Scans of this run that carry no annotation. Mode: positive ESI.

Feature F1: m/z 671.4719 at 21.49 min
226.9517,1%
265.9631,2%
309.2788,1%
311.2957,2%
312.2982,1%
671.4709,100%

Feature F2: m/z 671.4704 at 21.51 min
90.9769,1%
226.9514,1%
265.9615,2%
309.2787,1%
311.2946,1%
671.4696,100%

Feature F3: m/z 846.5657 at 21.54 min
90.9767,1%
226.9506,1%
309.2787,3%
310.2825,1%
844.0865,1%
844.5864,2%
846.5667,100%

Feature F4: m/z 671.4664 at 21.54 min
90.9765,1%
226.9518,2%
265.9629,2%
309.2790,2%
311.2935,1%
312.2970,1%
605.3892,1%
671.4706,100%

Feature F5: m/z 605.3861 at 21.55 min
90.9771,4%
129.9871,3%
226.9511,6%
265.9624,10%
574.3698,3%
605.3871,100%

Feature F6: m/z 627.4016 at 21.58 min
226.9523,4%
596.3815,4%
627.4010,100%

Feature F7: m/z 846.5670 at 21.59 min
90.9768,1%
226.9521,2%
309.2797,5%
310.2835,1%
844.0917,1%
844.5930,2%
846.5683,100%

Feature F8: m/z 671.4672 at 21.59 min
90.9771,1%
226.9521,2%
265.9628,2%
309.2797,2%
311.2928,2%
312.2988,1%
671.4702,100%

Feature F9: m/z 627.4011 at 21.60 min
311.2939,4%
596.3818,4%
627.4005,100%

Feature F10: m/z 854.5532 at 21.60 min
90.9769,4%
226.9517,4%
854.5546,100%

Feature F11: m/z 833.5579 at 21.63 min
309.2789,9%
833.5621,100%

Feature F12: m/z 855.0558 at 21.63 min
226.9529,4%
855.0564,100%

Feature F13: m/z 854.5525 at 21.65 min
90.9762,6%
226.9518,6%
309.2783,3%
854.5549,100%

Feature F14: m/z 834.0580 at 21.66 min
90.9775,4%
226.9518,5%
309.2797,9%
832.5321,5%
834.0623,100%

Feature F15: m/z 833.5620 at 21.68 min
283.2625,4%
309.2797,7%
833.5590,100%

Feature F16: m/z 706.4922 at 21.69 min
90.9766,5%
226.9526,6%
647.5367,8%
648.5353,4%
671.4706,28%
671.9722,20%
672.4753,11%
706.4913,100%

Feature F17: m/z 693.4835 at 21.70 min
110.0969,5%
226.9520,7%
635.5380,13%
658.4666,6%
693.4843,100%

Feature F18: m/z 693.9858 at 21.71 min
635.5344,12%
636.5400,5%
658.4612,6%
692.4407,7%
692.4763,9%
693.9854,100%

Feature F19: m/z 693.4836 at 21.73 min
635.5346,4%
658.9643,3%
693.4844,100%

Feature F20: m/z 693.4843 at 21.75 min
360.3243,5%
635.5347,4%
658.4617,3%
693.4836,100%

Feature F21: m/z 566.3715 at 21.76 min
90.9767,37%
158.9639,11%
226.9519,100%
227.9546,5%
294.9396,9%
362.9265,14%
566.3710,86%

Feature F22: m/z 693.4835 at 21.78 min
226.9508,2%
311.2949,2%
360.3254,2%
635.5380,3%
691.4658,2%
693.4838,100%

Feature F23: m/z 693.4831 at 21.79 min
90.9772,2%
226.9526,2%
311.2950,2%
635.5314,2%
693.4835,100%

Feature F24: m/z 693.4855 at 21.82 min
226.9515,1%
309.2802,2%
311.2958,2%
635.5355,1%
693.4846,100%

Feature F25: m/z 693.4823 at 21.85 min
226.9512,1%
309.2797,2%
311.2935,2%
312.2998,1%
693.4844,100%

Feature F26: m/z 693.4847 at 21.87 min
90.9765,1%
226.9533,1%
309.2794,2%
311.2940,2%
693.4839,100%

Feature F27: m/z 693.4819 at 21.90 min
226.9513,1%
309.2803,2%
311.2953,2%
312.2974,1%
693.4838,100%

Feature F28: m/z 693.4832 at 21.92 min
90.9771,1%
226.9516,1%
309.2788,2%
311.2956,3%
693.4836,100%

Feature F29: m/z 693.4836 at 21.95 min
226.9515,1%
309.2800,2%
310.2819,1%
311.2957,2%
312.2992,1%
693.4836,100%

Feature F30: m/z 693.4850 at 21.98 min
226.9523,1%
309.2794,2%
311.2945,2%
312.2994,1%
693.4843,100%

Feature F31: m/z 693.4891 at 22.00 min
226.9522,1%
309.2806,2%
310.2823,1%
311.2956,3%
312.2997,1%
693.4838,100%

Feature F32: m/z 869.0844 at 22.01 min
226.9526,5%
869.0838,100%

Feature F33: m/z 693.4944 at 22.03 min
226.9521,1%
309.2795,2%
310.2832,1%
311.2949,2%
312.3001,1%
693.4844,100%

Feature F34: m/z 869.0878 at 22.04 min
226.9514,3%
869.0829,100%

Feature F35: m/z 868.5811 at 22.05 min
90.9767,2%
226.9516,5%
309.2797,5%
868.5803,100%

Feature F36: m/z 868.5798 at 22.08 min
90.9768,2%
226.9527,4%
309.2792,6%
866.6089,2%
868.5816,100%

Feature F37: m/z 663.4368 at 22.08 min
90.9766,3%
663.4371,100%

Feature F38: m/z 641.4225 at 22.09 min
265.9636,5%
639.4097,7%
641.4236,100%

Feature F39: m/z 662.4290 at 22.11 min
659.9358,4%
662.4296,100%

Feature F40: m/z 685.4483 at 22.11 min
618.9058,4%
685.4491,100%

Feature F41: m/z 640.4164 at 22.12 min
637.9222,7%
638.4249,5%
640.4164,100%

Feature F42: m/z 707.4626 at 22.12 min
90.9762,5%
226.9522,7%
707.4635,100%

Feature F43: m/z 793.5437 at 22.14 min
195.0023,5%
198.9752,4%
226.9513,5%
793.5439,100%

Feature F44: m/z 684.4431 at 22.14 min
309.2807,3%
681.9483,4%
684.4431,100%

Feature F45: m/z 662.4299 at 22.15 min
662.4291,100%

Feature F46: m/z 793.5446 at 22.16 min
195.0030,3%
198.9751,4%
226.9524,3%
495.2946,3%
693.4858,3%
793.5444,100%

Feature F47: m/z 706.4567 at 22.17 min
90.9770,4%
226.9509,4%
706.4556,100%

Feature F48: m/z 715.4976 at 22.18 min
684.4442,4%
684.9435,2%
715.4990,100%

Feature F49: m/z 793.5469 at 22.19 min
90.9771,3%
195.0034,7%
226.9517,4%
793.5453,100%

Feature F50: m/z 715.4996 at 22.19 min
90.9774,2%
311.2957,2%
684.4446,3%
715.4986,100%

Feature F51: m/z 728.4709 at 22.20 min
309.2813,5%
693.4868,8%
693.9842,8%
725.9723,5%
728.4700,100%

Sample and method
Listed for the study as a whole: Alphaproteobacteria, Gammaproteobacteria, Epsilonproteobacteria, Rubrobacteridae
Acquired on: maXis
Preparation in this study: Cultures (100 mL, mostly ASW/HD 1:10) grown 3-5 days; biomass extracted with acetone, reconstituted in acetonitrile; UPLC C18 column, positive ESI, Bruker maXis HD QToF, data-dependent MS/MS.
Method: C18 reversed phase, positive ESI, maXis QToF
Extract: acetone extract of biomass
Material: bacterial cells
Title: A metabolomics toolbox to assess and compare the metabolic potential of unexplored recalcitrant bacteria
